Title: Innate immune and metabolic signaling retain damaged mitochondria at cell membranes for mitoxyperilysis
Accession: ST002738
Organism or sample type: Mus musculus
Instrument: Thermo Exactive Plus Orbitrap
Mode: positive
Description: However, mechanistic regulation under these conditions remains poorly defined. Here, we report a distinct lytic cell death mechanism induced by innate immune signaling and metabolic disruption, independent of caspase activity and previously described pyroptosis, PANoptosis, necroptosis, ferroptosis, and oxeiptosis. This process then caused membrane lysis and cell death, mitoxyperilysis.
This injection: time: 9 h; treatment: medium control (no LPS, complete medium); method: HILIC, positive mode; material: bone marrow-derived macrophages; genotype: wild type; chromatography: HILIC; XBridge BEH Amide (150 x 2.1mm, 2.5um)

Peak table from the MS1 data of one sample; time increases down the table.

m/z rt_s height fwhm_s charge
131.0701 239 2.8e5 9 -
239.1999 239 2.7e5 20 -
165.0908 239 2.1e5 46 -
396.2942 242 2.6e6 9 -
430.2575 242 2.0e6 7 -
382.2787 242 1.6e6 14 -
385.1997 242 1.5e6 9 -
158.1537 242 1.0e6 9 -
163.1115 242 9.8e5 9 -
337.2209 242 7.6e5 11 -
408.3670 242 6.9e5 7 -
217.1066 242 6.5e5 9 -
444.2733 242 6.4e5 9 -
197.1170 242 5.1e5 14 -
225.1844 242 4.4e5 20 -
167.1064 242 4.1e5 27 -
399.2153 242 3.9e5 9 -
151.0752 242 3.6e5 20 -
151.1479 242 2.4e5 46 -
360.2731 242 2.1e5 23 -
211.1689 242 2.0e5 20 -
249.1840 242 1.9e5 23 -
354.2474 244 1.5e6 14 1
359.2028 244 9.6e5 14 -
366.2837 244 6.2e5 11 -
211.0937 244 5.3e5 9 -
413.1946 244 5.0e5 9 -
225.1480 244 4.4e5 23 -
274.2004 244 4.2e5 16 -
239.1636 244 3.8e5 20 -
332.2420 244 3.7e5 18 -
279.2157 244 3.0e5 9 -
171.1011 244 2.4e5 36 -
324.2734 244 2.1e5 11 -
172.1693 246 9.7e5 9 -
438.3778 246 7.7e5 9 -
211.1325 246 6.5e5 16 -
175.1326 246 6.1e5 11 -
205.1431 246 5.6e5 11 -
119.0814 246 5.5e5 68 -
143.1065 246 4.9e5 30 -
640.3904 246 4.9e5 9 2
781.9785 246 4.4e5 9 2
452.3934 246 4.2e5 9 -
197.1533 246 3.9e5 39 -
466.4092 246 3.4e5 9 -
121.9661 246 2.5e5 173 -
179.1427 246 2.4e5 34 -
147.1166 246 2.3e5 25 -
251.1635 246 2.1e5 34 -
238.1643 248 1.8e6 9 -
252.1799 248 1.5e6 11 -
117.0909 248 1.3e6 11 -
74.0794 248 9.1e5 41 -
203.1275 248 6.3e5 9 -
616.0477 248 4.7e5 11 3
424.3622 248 4.6e5 9 -
521.6564 248 4.1e5 9 -
74.0892 248 3.8e5 34 -
345.1872 248 3.3e5 18 -
302.2316 248 2.9e5 11 -
323.2054 248 2.9e5 11 -
153.0908 248 2.6e5 30 -
388.2681 248 2.3e5 59 -
237.1480 251 2.4e6 9 -
340.2319 251 7.0e5 14 -
183.1377 251 4.7e5 14 -
219.1374 251 4.7e5 14 -
73.0648 251 2.8e5 18 -
352.2681 253 2.4e6 9 -
265.1638 253 2.3e6 16 -
296.2057 253 2.1e6 16 -
329.1922 253 2.1e6 11 -
287.1455 253 1.5e6 18 -
290.1953 253 1.3e6 9 -
221.1046 253 9.7e5 7 -
282.1902 253 9.1e5 9 -
318.2263 253 8.1e5 11 -
482.4041 253 6.3e5 9 -
184.1694 253 5.5e5 9 -
127.0752 253 5.3e5 14 -
265.2001 253 4.5e5 14 -
120.0573 253 4.2e5 11 -
302.1644 253 4.2e5 14 -
287.1818 253 3.8e5 14 -
310.2577 253 3.6e5 14 -
496.4197 253 3.6e5 9 -
223.1688 253 3.0e5 43 -
97.1011 253 2.5e5 93 -
288.2160 253 2.3e5 16 -
266.2318 253 2.2e5 11 -
255.1585 253 1.9e5 14 -
101.0960 255 2.1e6 291 -
74.0600 255 2.1e6 11 -
168.0958 255 1.0e6 16 -
140.0578 255 9.7e5 16 -
83.0495 255 7.1e5 34 -
125.0707 255 6.3e5 18 -
123.1166 255 5.3e5 25 -
252.2161 255 5.3e5 9 -
125.0955 255 5.2e5 18 -
207.1376 255 5.1e5 25 -
126.0932 255 5.0e5 9 -
124.1231 255 4.6e5 27 -
141.0908 255 4.6e5 52 -
468.3884 255 4.4e5 9 -
73.0284 255 4.3e5 16 -
237.2206 255 3.8e5 277 -
137.1323 255 3.6e5 91 -
85.0646 255 3.6e5 70 -
197.1030 255 3.5e5 14 -
433.3299 255 3.1e5 59 -
246.1692 255 2.9e5 27 -
193.1221 255 2.8e5 43 -
108.0555 255 2.8e5 36 -
163.1478 255 2.7e5 86 -
247.2413 255 2.6e5 100 -
82.0720 255 2.6e5 54 -
133.1010 255 2.5e5 41 -
171.1377 255 2.4e5 27 -
94.0524 258 2.5e6 18 -
207.1222 258 2.0e6 9 -
229.1040 258 1.9e6 11 -
229.1541 258 8.2e5 9 -
224.1487 258 5.9e5 14 -
103.0752 258 4.5e5 16 -
153.0908 258 2.9e5 21 -
141.1272 258 2.3e5 41 -
231.1737 258 2.1e5 18 -
181.1584 258 1.9e5 50 -
231.1584 260 1.9e6 9 -
154.1224 260 1.3e6 11 -
302.1951 260 6.8e5 11 -
121.1011 260 6.3e5 48 -
322.2575 260 6.1e5 16 -
320.2420 260 4.0e5 11 -
136.1119 260 3.9e5 18 -
74.1031 260 3.5e5 82 -
100.0868 260 1.9e5 11 -
169.0858 260 1.8e5 18 -
124.0505 262 1.2e6 14 -
355.0622 262 8.3e5 11 -
127.1115 262 8.0e5 9 -
241.1769 262 7.7e5 9 -
74.0794 262 7.5e5 16 -
181.1220 262 6.2e5 50 -
526.4304 262 5.0e5 9 -
102.0548 262 4.1e5 14 -
320.2056 262 3.6e5 11 -
251.1481 262 3.4e5 14 -
233.1165 262 3.1e5 14 -
273.1300 262 2.9e5 25 -
200.1642 262 2.6e5 30 -
115.0752 264 2.6e6 16 -
315.1767 264 1.3e6 9 -
338.2525 264 9.6e5 11 -
97.0647 264 9.3e5 25 -
255.1195 264 7.2e5 11 -
199.1325 264 6.6e5 9 -
119.0853 267 1.6e6 11 -
208.1539 267 1.6e6 9 -
298.2003 267 1.1e6 14 1
348.2368 267 8.7e5 16 -
173.1169 267 6.6e5 14 -
215.1273 267 6.6e5 16 -
207.1587 267 5.5e5 9 -
278.1953 267 5.2e5 11 -
133.0857 267 3.9e5 11 -
101.1153 267 1.9e5 30 -
376.2681 269 6.1e5 21 -
215.0886 269 4.0e5 14 -
229.1905 269 2.2e5 25 -
235.1534 271 1.8e6 9 -
217.1429 271 9.5e5 9 -
379.2265 271 4.7e5 7 -
120.0887 271 4.0e5 18 -
183.1013 271 3.0e5 39 -
504.8258 271 2.8e5 16 -
177.1272 271 2.7e5 48 -
125.0595 271 2.0e5 27 -
202.1435 271 1.9e5 16 -
140.1068 274 1.6e6 11 -
133.0645 274 6.9e5 16 -
578.0377 274 6.9e5 11 3
336.2369 274 5.3e5 18 -
483.6456 276 2.1e6 9 3
724.9634 276 1.3e6 9 2
474.2682 276 1.3e6 14 1
363.2364 276 1.2e6 11 -
362.9856 276 9.9e5 11 2
301.2111 276 6.9e5 9 -
412.3256 276 6.4e5 9 -
433.7803 276 6.3e5 16 2
434.0310 276 5.4e5 14 -
367.2677 276 5.1e5 7 -
347.4259 276 4.7e5 9 -
125.0954 276 4.1e5 23 -
82.0650 276 3.2e5 11 -
334.2213 276 2.8e5 14 -
672.4301 276 2.8e5 16 -
583.3756 278 2.5e6 9 2
389.2525 278 2.5e6 11 3
330.2264 278 1.0e6 9 -
74.0797 278 6.7e5 18 -
292.4421 278 4.8e5 18 -
437.6011 278 2.6e5 13 -
199.1564 278 2.5e5 29 -
394.2553 278 2.1e5 13 -
655.8975 278 2.1e5 13 -
473.2636 280 2.1e6 11 -
326.2527 280 2.0e6 9 -
252.1653 280 2.0e6 9 -
503.3239 280 1.2e6 11 1
295.1166 280 7.6e5 11 -
119.0838 280 6.9e5 13 -
882.5650 280 5.7e5 9 -
513.8082 280 5.1e5 16 2
458.2527 280 4.7e5 9 -
383.1842 280 3.5e5 16 -
223.0631 280 3.0e5 9 -
135.0803 283 2.5e6 11 -
527.3108 283 2.4e6 9 -
117.0909 283 2.3e6 13 -
175.1327 283 1.9e6 9 -
530.3105 283 1.8e6 11 -
222.1695 283 1.6e6 9 -
484.2685 283 1.6e6 9 -
851.3934 283 1.5e6 13 1
177.1119 283 1.4e6 9 -
453.1664 283 9.5e5 13 -
128.1068 283 8.7e5 16 -
456.2734 283 8.2e5 9 -
428.2420 283 7.7e5 9 -
397.1999 283 7.6e5 11 -
413.1948 283 6.3e5 7 -
265.2518 283 6.1e5 68 -
233.1742 283 6.0e5 11 -
253.1638 283 5.9e5 18 -
312.2887 283 5.9e5 27 -
289.1402 283 5.8e5 13 -
571.3363 283 5.6e5 9 -
324.2734 283 5.1e5 16 -
382.3152 283 3.5e5 14 -
71.0610 283 2.3e5 54 -
91.0541 283 2.2e5 25 -
82.0329 283 2.2e5 18 -
231.1738 283 1.9e5 22 -
228.2065 283 1.9e5 27 -
125.0838 285 2.7e6 61 1
358.2576 285 2.0e6 9 1
238.1544 285 6.9e5 34 -
372.2187 285 5.5e5 16 -
126.0931 285 4.5e5 36 -
157.0851 285 3.3e5 39 -
107.0854 285 3.3e5 50 -
498.3210 285 3.1e5 11 3
420.3177 285 3.0e5 86 -
109.0633 285 2.8e5 70 -
68.0368 285 2.8e5 34 -
220.1187 285 2.7e5 54 -
136.0214 285 2.2e5 179 -
138.0979 285 2.0e5 31 -
213.0754 285 2.0e5 23 -
159.0663 285 1.9e5 22 -
129.1020 285 1.8e5 32 -
294.1902 287 1.4e6 9 -
138.0912 287 1.1e6 9 -
133.0646 287 6.5e5 13 -
74.0791 287 6.3e5 18 -
403.9282 287 2.9e5 18 3
434.3101 287 2.5e5 34 -
94.0650 287 2.1e5 16 -
98.0599 287 2.0e5 11 -
180.1017 289 1.5e6 9 -
125.0956 289 3.9e5 13 -
463.8000 289 3.4e5 16 2
165.1382 289 3.3e5 9 -
180.1492 289 2.3e5 20 -
157.0130 289 2.2e5 34 -
443.2910 289 2.1e5 16 -
181.1697 289 2.0e5 43 -
252.1653 292 1.8e6 9 2
158.1538 292 1.5e6 11 -
243.1196 292 1.0e6 9 -
170.1537 292 6.2e5 9 -
598.3810 292 5.9e5 16 -
399.2560 292 5.5e5 20 -
321.2749 292 5.1e5 9 -
171.1377 292 2.9e5 36 -
209.1533 292 2.8e5 11 -
75.0551 292 2.8e5 72 -
136.0617 292 2.4e5 16 -
294.2265 292 2.2e5 11 -
244.1901 294 1.6e6 9 -
201.1595 294 1.2e6 11 -
109.1011 294 1.2e6 27 -
322.2107 294 8.2e5 11 -
74.0793 294 6.2e5 16 -
124.1244 294 5.5e5 11 -
370.2787 294 4.6e5 9 -
215.1385 294 4.4e5 9 -
227.1636 294 3.0e5 9 -
405.2721 294 2.7e5 13 -
213.1593 296 2.0e6 11 -
445.6348 296 1.9e6 7 3
243.1696 296 1.9e6 18 -
635.3646 296 1.6e6 14 -
358.2575 296 1.3e6 9 -
667.9481 296 1.1e6 14 2
334.4777 296 9.1e5 11 2
168.0958 296 8.9e5 38 -
334.7283 296 8.5e5 7 -
183.1620 296 3.8e5 18 -
111.0790 296 3.5e5 25 -
108.0806 296 3.3e5 32 -
422.3102 296 2.8e5 9 -
183.1683 296 2.7e5 134 -
371.3142 296 2.1e5 59 -
191.0924 296 1.9e5 11 -
74.0894 296 1.9e5 45 -
151.1309 296 1.8e5 16 -
94.0524 298 2.5e6 25 -
132.1017 298 2.0e6 9 -
122.0712 298 1.9e6 193 -
380.2629 298 1.8e6 11 -
329.1557 298 1.7e6 11 -
120.0555 298 1.5e6 280 -
351.3218 298 1.5e6 9 -
112.0629 298 1.3e6 14 -
100.0391 298 1.0e6 20 -
134.0711 298 6.5e5 41 -
394.2787 298 5.4e5 18 -
380.2993 298 4.2e5 16 -
147.0789 298 4.1e5 16 -
326.2678 298 3.9e5 100 -
152.0452 298 3.8e5 38 -
93.0446 298 3.3e5 25 -
189.1131 298 2.7e5 16 -
450.3051 298 2.5e5 11 -
161.0959 298 1.9e5 59 -
100.0504 298 1.8e5 18 -
182.0922 298 1.8e5 50 -
526.3602 301 2.0e6 7 2
312.2369 301 1.9e6 11 -
230.2108 301 1.8e6 9 -
351.2418 301 1.8e6 7 3
462.2837 301 1.4e6 7 -
474.2474 301 1.0e6 11 -
113.0595 301 8.9e5 18 -
271.1533 301 8.8e5 9 -
141.0908 301 7.5e5 20 -
324.2005 301 6.4e5 9 -
306.1900 301 6.2e5 9 -
171.1013 301 5.6e5 18 -
598.8824 301 4.4e5 18 -
129.0908 301 3.4e5 16 -
169.0854 301 3.2e5 16 -
161.1170 303 2.2e6 18 -
219.1585 303 6.7e5 9 -
275.1246 303 6.6e5 9 -
366.2473 303 5.2e5 16 -
150.0904 303 3.2e5 18 -
167.1428 303 1.8e5 18 -
124.0762 305 1.5e6 16 -
136.1119 305 1.2e6 9 -
121.0633 305 1.0e6 38 -
80.0494 305 5.0e5 29 -
185.1281 307 2.1e6 7 -
99.0803 307 9.4e5 18 -
145.0969 307 9.3e5 11 -
127.0864 307 9.1e5 9 -
272.1847 307 8.7e5 9 -
102.0911 307 5.6e5 20 -
385.2725 307 5.4e5 16 -
81.0698 307 4.5e5 29 -
115.0752 310 2.2e6 13 -
99.0439 310 2.1e6 7 -
128.1068 310 1.8e6 7 -
121.1010 310 1.7e6 9 -
181.1220 310 1.7e6 7 -
155.1064 310 1.6e6 7 -
165.1119 310 1.6e6 7 -
137.0959 310 1.5e6 7 -
281.1374 310 1.5e6 11 -
138.0912 310 1.5e6 7 -
229.1904 310 1.4e6 9 -
360.2368 310 1.4e6 11 1
179.1064 310 1.3e6 7 -
118.0649 310 1.2e6 9 -
111.0803 310 1.2e6 18 -
74.1130 310 1.1e6 9 -
95.0854 310 1.0e6 20 -
123.1166 310 9.7e5 25 -
139.1116 310 9.6e5 27 -
153.0908 310 8.6e5 16 -
125.0959 310 7.6e5 18 -
135.1166 310 7.0e5 27 -
139.0752 310 6.9e5 9 -
170.1173 310 6.9e5 9 -
131.0701 310 6.9e5 7 -
